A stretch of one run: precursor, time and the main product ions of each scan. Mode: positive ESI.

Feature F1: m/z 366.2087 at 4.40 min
strong (>30%): 156.0790 110.0732
medium (5-30%): 303.1936 302.1912 111.0760
weak (<5%): 366.2064 348.1957 193.1249 165.1295 157.0818 147.1191 137.1346 95.0631 93.0463

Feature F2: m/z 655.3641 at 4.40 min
strong (>30%): 655.3614
medium (5-30%): 652.8561 652.3547
weak (<5%): 653.3572 630.3341 591.3049 526.2972 525.2917 481.2696 437.2432 415.1980 394.2225 393.2169 365.1561 351.1751 349.1887 343.1708 342.1602 341.1528 329.1649 321.1308 311.0890 305.1600 303.1750 287.1538 261.1346 243.1264 217.1075 209.0815 199.0994 180.1041 177.1153 155.0712 133.0874 111.0445 89.0616

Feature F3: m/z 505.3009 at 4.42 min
strong (>30%): 180.1044 177.1147 133.0878 89.0616
medium (5-30%): 479.2542 463.2567 435.2223 303.1734 287.1492 221.1417 166.0921 144.0797 134.0903 124.0816 102.0685 90.0655 87.0457
weak (<5%): 481.2679 419.2293 349.1880 321.1371 265.1695 211.0990 209.0822 197.0803 188.1052 181.1082 178.1167 131.0729 123.0434

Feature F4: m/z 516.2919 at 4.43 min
strong (>30%): 516.2915
weak (<5%): 514.7848 514.2856 513.7853 513.2810 267.1216 262.1278 209.0836 180.1044 177.1151 166.0912 144.0793 133.0878 89.0611

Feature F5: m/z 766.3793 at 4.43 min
strong (>30%): 339.1242 303.1758 180.1047
medium (5-30%): 465.2138 464.2101 340.1275 327.1254 304.1787 181.1087
weak (<5%): 766.3744 519.2106 466.2141 426.2455 341.1310 215.0832 124.0785

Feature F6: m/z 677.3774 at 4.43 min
strong (>30%): 677.3752
medium (5-30%): 674.8679 674.3677 133.0879
weak (<5%): 675.8699 675.3687 652.8506 652.3495 569.3254 525.2941 481.2708 437.2427 431.2091 430.2039 419.2346 393.2175 366.2028 357.2430 349.1894 346.1583 331.1781 329.1613 305.1617 287.1557 261.1355 243.1265 217.1070 215.0850 209.0814 177.1150 166.0914 155.0732 137.0614 111.0453 89.0620 87.0453

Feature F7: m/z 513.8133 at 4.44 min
strong (>30%): 267.1252 177.1152 133.0879 89.0618
medium (5-30%): 512.2603 491.7767 491.2647 389.1758 383.2080 335.1252 325.1615 295.1638 281.1443 249.1145 233.0755 223.1000 221.1407 209.0816 208.0980 202.0851 199.1021 197.0810 195.1014 181.0853 180.1043 166.0919 144.0806 139.0777 123.0435 122.0658

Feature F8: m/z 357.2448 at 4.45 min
strong (>30%): 147.1172 130.0883 129.1044 84.0825
medium (5-30%): 357.2433 321.2213 193.1257 165.1303 133.1032 131.0905 105.0720 85.0860
weak (<5%): 303.2099 175.1137 155.0828 151.1136 151.0775 148.1219 141.0571 137.0627 123.1192 123.0825 123.0451 121.1031 119.0878 109.0671 107.0874 95.0870 95.0503 91.0562 81.0712

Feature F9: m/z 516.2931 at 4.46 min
strong (>30%): 516.2911 177.1152 133.0880 89.0617
medium (5-30%): 283.1230 221.1420 180.1051 175.1010 155.1020 146.0966 134.0914 131.0738 124.0828 102.0695 87.0460 80.0560 73.0303
weak (<5%): 514.2767 513.2850 345.1843 313.1628 303.1717 279.1209 277.1099 271.1186 267.1244 255.1205 197.0879 181.0913 166.0907 123.0832 123.0436 117.0932 111.0764 90.0632 73.0668

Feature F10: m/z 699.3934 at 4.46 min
strong (>30%): 699.3887
medium (5-30%): 696.8813 696.3808 366.2093 133.0874
weak (<5%): 697.8904 697.3813 674.3669 569.3267 525.2948 481.2685 437.2453 409.1815 394.2225 393.2167 375.2063 367.2110 357.2480 349.2001 348.1999 342.1844 314.1906 305.1591 303.1771 261.1368 243.1266 217.1080 215.0834 197.0831 180.1069 177.1142 156.0801 111.0463 110.0734 89.0615 87.0455

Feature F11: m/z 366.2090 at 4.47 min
strong (>30%): 156.0793 110.0733
medium (5-30%): 302.1919 147.1194 111.0763
weak (<5%): 366.2082 348.1973 303.1955 133.1035 95.0623 93.0466 83.0623

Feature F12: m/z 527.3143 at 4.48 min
strong (>30%): 180.1042 177.1154 133.0877 89.0612
medium (5-30%): 525.3019 525.2527 481.2744 479.2453 420.2355 393.2149 347.1724 341.1558 340.1464 307.1560 295.1233 283.1198 282.1431 281.1039 267.1268 221.1415 211.0995 209.0846 199.0997 183.0660 181.1086 178.1170 166.0917 144.0781 134.0939 131.0712 124.0835 87.0470

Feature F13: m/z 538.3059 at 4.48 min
strong (>30%): 538.3058
weak (<5%): 536.2980 535.8021 535.2903 325.1608 323.1512 303.1744 295.1568 295.1202 293.1416 279.1237 267.1288 255.1286 251.1307 251.0834 249.1485 240.1165 237.1147 223.0983 221.1464 209.0827 197.0822 180.1056 177.1154 177.0934 166.0936 163.0768 155.1033 144.0795 137.0596 133.0881 124.0832 123.0429 102.0713 89.0620 87.0468

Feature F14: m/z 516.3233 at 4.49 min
strong (>30%): 180.1049 133.0884 124.0803 89.0615
medium (5-30%): 513.2863 481.2653 375.1567 373.1458 345.1536 329.1621 325.1615 311.1550 295.1602 271.1195 269.1406 267.1261 255.1243 251.1322 251.0937 237.1146 227.1034 209.0823 202.0880 195.0991 181.1077 177.1159 166.0906 137.0602 134.0955 131.0706 123.0438 102.0694 87.0451 86.1002 80.0563 73.0303

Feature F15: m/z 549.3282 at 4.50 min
strong (>30%): 177.1150 144.0791 133.0885 89.0617
medium (5-30%): 331.1801 221.1424 180.1034 178.1188 166.0925 155.1017 134.0910 124.0819 123.0445 102.0693 87.0459
weak (<5%): 547.2833 523.2791 479.2614 437.2485 419.2322 375.2115 287.1498 267.1228 265.1669 255.1177 209.0832 199.0970 197.0830 188.1046 181.0889 131.0747

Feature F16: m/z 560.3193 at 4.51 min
strong (>30%): 560.3190
weak (<5%): 558.3115 557.8114 557.3104 313.1595 221.1426 209.0838 180.1058 177.1148 166.0921 144.0796 133.0885 89.0618

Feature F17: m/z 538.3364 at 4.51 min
strong (>30%): 177.1148 133.0885 124.0834 102.0694 89.0612
medium (5-30%): 536.4561 536.2961 535.3000 309.1339 303.1754 295.1579 295.1145 293.1430 267.1269 181.0871 180.1055 168.1113 155.1019 146.0958 134.0902 131.0732 87.0457 80.0568 73.0305
weak (<5%): 410.1743 357.2431 321.1311 311.1515 309.1768 293.1776 251.1318 251.0890 233.0723 205.0868 155.0718 123.0452

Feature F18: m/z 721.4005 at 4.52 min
strong (>30%): 721.3998 472.2166
medium (5-30%): 718.8928 718.3966 596.2899 595.2860 473.2193 366.2068 357.2452 177.1155 133.0883 89.0611
weak (<5%): 719.3972 597.3015 474.2227 437.2465 419.2322 375.2077 325.1610 303.1783 180.1045 155.0732 131.0713 87.0450

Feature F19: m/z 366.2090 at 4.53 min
strong (>30%): 156.0794 110.0732
medium (5-30%): 348.1979 302.1918 147.1192 111.0758
weak (<5%): 303.1940 95.0621 93.0466 83.0622

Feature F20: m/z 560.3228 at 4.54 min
strong (>30%): 560.3185 133.0883 89.0614
medium (5-30%): 221.1399 209.0818 197.0826 180.1046 177.1151 155.1014 146.0963 124.0819 102.0697 87.0459 80.0555 73.0301
weak (<5%): 557.3004 329.1585 315.1761 313.1611 311.1497 283.1213 267.1231 254.0948 223.0984 183.0656 181.1069 181.0873 175.1004 168.1098 144.0775 137.0591 134.0920 131.0716 123.0442 111.0750 90.0651

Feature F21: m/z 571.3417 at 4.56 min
strong (>30%): 177.1158 133.0882 89.0615
medium (5-30%): 569.3040 568.3095 551.3098 476.3962 475.4008 457.3899 396.0704 357.2465 335.1041 329.1639 327.1485 313.1327 311.1514 297.1346 295.1584 281.1407 277.1042 267.1644 267.1279 251.1295 237.1161 223.0982 221.1411 209.0834 195.1047 181.0861 180.1080 166.0937 144.0798 134.0904 124.0787 123.0444 87.0452

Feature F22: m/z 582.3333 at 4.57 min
strong (>30%): 582.3333 133.0883
medium (5-30%): 177.1151 124.0829 102.0697 89.0616
weak (<5%): 580.3276 579.8270 579.3569 579.3195 503.3470 357.2435 339.1758 311.1539 309.1749 295.1571 267.1266 233.1605 209.0800 206.0841 195.1067 181.1088 181.0859 180.1053 179.0725 178.1201 168.1103 155.1007 146.0968 134.0930 131.0749 123.0454 111.0759 87.0470 80.0560 73.0303

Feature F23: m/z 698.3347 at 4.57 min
strong (>30%): 698.3337 573.2487 450.1779
medium (5-30%): 575.2565 574.2551 452.1791 451.1801 408.1647 357.2443 301.1591
weak (<5%): 453.1757 410.1812 409.1704 303.1768 180.1059

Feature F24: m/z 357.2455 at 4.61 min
strong (>30%): 321.2239 147.1182 130.0887 129.1046 84.0829
medium (5-30%): 357.2459 322.2263 303.2130 293.2276 276.2014 275.2168 193.1263 175.1149 165.1297 133.1035 131.0916 105.0721 85.0860
weak (<5%): 339.2325 248.2042 155.0837 151.0796 148.1222 141.0575 137.0618 123.0466 121.1026 119.0878 112.0779 109.0670 107.0868 95.0507 91.0570 81.0723

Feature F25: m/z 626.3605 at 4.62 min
strong (>30%): 626.3605
medium (5-30%): 623.0425 343.1708
weak (<5%): 624.3514 624.0434 623.8522 623.3497 559.0312 541.0140 506.2028 500.2469 499.2402 498.2294 467.2416 466.2360 375.1884 374.1827 373.1804 357.2458 348.1956 344.1761 311.1569 303.1721 255.1284 221.1416 209.0823 188.1061 180.1048 177.1147 166.0935 147.1158 144.0794 137.0603 133.0884 123.0439 89.0615

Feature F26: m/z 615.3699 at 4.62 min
strong (>30%): 613.3116 365.1548
medium (5-30%): 491.2425 490.2412 366.1583 357.2449 325.1607 321.1646 313.1586 202.0879 177.1148 166.0938 144.0803 133.0881 89.0621
weak (<5%): 569.3252 492.2489 489.2309 446.2505 367.1630 343.1736 326.1574 322.1678 316.0831 314.1608 279.1534 221.1416 181.0886 180.1056 134.0925 129.1041

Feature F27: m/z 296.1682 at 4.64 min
strong (>30%): 285.1660 211.1269 164.0740 125.0856 124.0783 110.0624
medium (5-30%): 286.1679 284.1548 283.1498 271.1481 270.1421 269.1345 265.1389 239.1595 226.1492 225.1424 224.1357 212.1328 210.1199 180.1057 136.0784 106.0675 96.0833 81.0600
weak (<5%): 282.1411 272.1523 237.1137 198.1171 197.1099 166.0883 165.0768 162.0954 132.0845 126.0912 121.0916 111.0673

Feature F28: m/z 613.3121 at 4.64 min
strong (>30%): 613.3120 365.1544
medium (5-30%): 491.2455 490.2411 367.1682 366.1588 343.1721 325.1604 321.1645 313.1594 202.0883
weak (<5%): 591.3307 569.3226 506.2063 489.2334 446.2512 357.2466 344.1752 326.1609 322.1672 314.1616 279.1524 190.0880 133.0896 89.0625

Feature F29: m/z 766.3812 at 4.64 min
strong (>30%): 339.1258 303.1768 180.1057
medium (5-30%): 591.3322 465.2156 464.2133 343.1730 340.1288 304.1805 181.1089
weak (<5%): 766.3826 592.3342 357.2447 341.1299 327.1254 305.1834 124.0782

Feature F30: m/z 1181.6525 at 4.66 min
strong (>30%): 592.3332 591.3303
medium (5-30%): 593.3369 343.1729
weak (<5%): 467.2520 344.1762

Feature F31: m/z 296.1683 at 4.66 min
strong (>30%): 285.1655 211.1273 164.0742 136.0786 125.0854 124.0782 110.0622
medium (5-30%): 286.1695 284.1556 283.1504 271.1497 270.1416 269.1340 265.1377 239.1594 225.1429 224.1349 212.1327 210.1221 180.1053 165.0785 126.0915 106.0665 96.0830
weak (<5%): 282.1436 279.1548 266.1422 237.1145 226.1486 223.1286 213.1383 197.1102 137.0814 120.0834 111.0663 81.0587

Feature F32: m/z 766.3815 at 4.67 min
strong (>30%): 339.1257 303.1767 180.1056
medium (5-30%): 591.3314 465.2188 464.2119 357.2453 343.1741 340.1286 327.1265 304.1798 181.1092 124.0779
weak (<5%): 592.3344 358.2467 305.1845

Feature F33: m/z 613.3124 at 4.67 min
strong (>30%): 613.3129 365.1552
medium (5-30%): 491.2472 490.2414 367.1647 366.1591 357.2450 343.1741 325.1607 321.1655 313.1599 202.0877
weak (<5%): 611.3353 591.3300 569.3206 489.2320 399.1306 381.1223 339.2357 322.1678 314.1600 180.1047 133.0881 130.0891

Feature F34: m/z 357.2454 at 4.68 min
strong (>30%): 130.0887 84.0828
medium (5-30%): 357.2453 321.2233 293.2281 275.2171 193.1258 147.1182 133.1038 131.0914 129.1047 85.0859
weak (<5%): 339.2344 294.2247 276.2033 258.1898 248.2057 175.1146 165.1306 148.1215 137.0624 123.1194 119.0877 109.0667 105.0722 95.0513 91.0562

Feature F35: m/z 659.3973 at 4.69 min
strong (>30%): 357.2453 177.1151 133.0883
medium (5-30%): 657.3752 656.3726 358.2490 346.1552 345.1514 339.2337 321.2212 303.1721 294.2120 293.2286 221.1422 188.1058 180.1058 166.0936 147.1157 144.0802 130.0883 129.1048 124.0811 89.0614 84.0830
weak (<5%): 657.3182 655.8707 359.2523 356.1359 347.1598 287.1480 209.0830 193.1251 146.0948 134.0910 117.0941 87.0453

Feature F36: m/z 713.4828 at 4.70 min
strong (>30%): 357.2455
medium (5-30%): 379.2286 358.2473 339.2347 321.2238 294.2093 293.2268 197.0824 180.1066 147.1157 130.0887 129.1040
weak (<5%): 711.3572 710.3676 411.1758 399.1996 397.1910 370.1955 359.2485 345.1635 344.1736 340.2366 329.1677 303.2098 303.1792 301.1536 276.1957 275.2229 267.1261 223.0976 209.0835 169.0948 144.0769 133.0916 123.0413 84.0828

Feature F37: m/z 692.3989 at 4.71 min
strong (>30%): 692.3992
weak (<5%): 690.3923 689.8932 689.3913 443.2290 435.2048 379.2285 358.2447 357.2432 303.1754 271.1165 267.1230 221.1432 210.1182 209.0817 197.0820 188.1088 180.1035 177.1144 166.0927 144.0804 133.0877 124.0772 123.0453 89.0615 84.0832

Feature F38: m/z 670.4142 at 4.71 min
strong (>30%): 357.2440 177.1145 133.0878 124.0822 89.0620
medium (5-30%): 667.8746 667.3815 510.2378 397.1863 381.1590 369.1950 358.2459 357.1589 351.1838 345.1565 325.1663 321.2206 301.1625 295.1573 293.2233 283.1196 221.1406 209.0821 181.0887 180.1056 155.1025 146.0955 144.0796 137.0575 134.0896 131.0733 130.0880 123.0438 102.0695 87.0457 80.0569

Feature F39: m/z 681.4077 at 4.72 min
strong (>30%): 357.2443 177.1148 133.0872 89.0617
medium (5-30%): 679.3667 679.2588 678.8898 678.3774 677.8752 657.3778 381.1867 365.1977 358.2482 349.1955 348.1947 345.1570 329.1596 323.1536 321.2212 303.1773 297.1324 267.1201 254.1477 251.1265 221.1409 210.1214 188.1084 180.1030 178.1163 166.0930 147.1157 144.0789 134.0918 131.0731 124.0823 102.0696

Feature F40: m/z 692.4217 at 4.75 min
strong (>30%): 357.2419 133.0870
medium (5-30%): 379.2246 358.2453 357.1550 339.2316 321.2187 294.2087 293.2269 209.0832 180.1045 177.1141 147.1136 130.0874 129.1048 124.0819 102.0687 89.0615
weak (<5%): 689.3909 385.1805 381.1889 379.1780 365.1620 345.1502 343.1716 341.1629 340.2310 322.2245 303.1746 301.1617 197.0798 181.0833 168.1089 146.0947 123.0427 87.0438

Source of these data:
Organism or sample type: Homo sapiens
MS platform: maXis
Study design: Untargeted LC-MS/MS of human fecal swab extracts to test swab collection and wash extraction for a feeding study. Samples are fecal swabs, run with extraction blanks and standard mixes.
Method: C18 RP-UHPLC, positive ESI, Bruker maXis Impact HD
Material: feces (swab extract)
Extract: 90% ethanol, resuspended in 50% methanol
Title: feeding study
MassIVE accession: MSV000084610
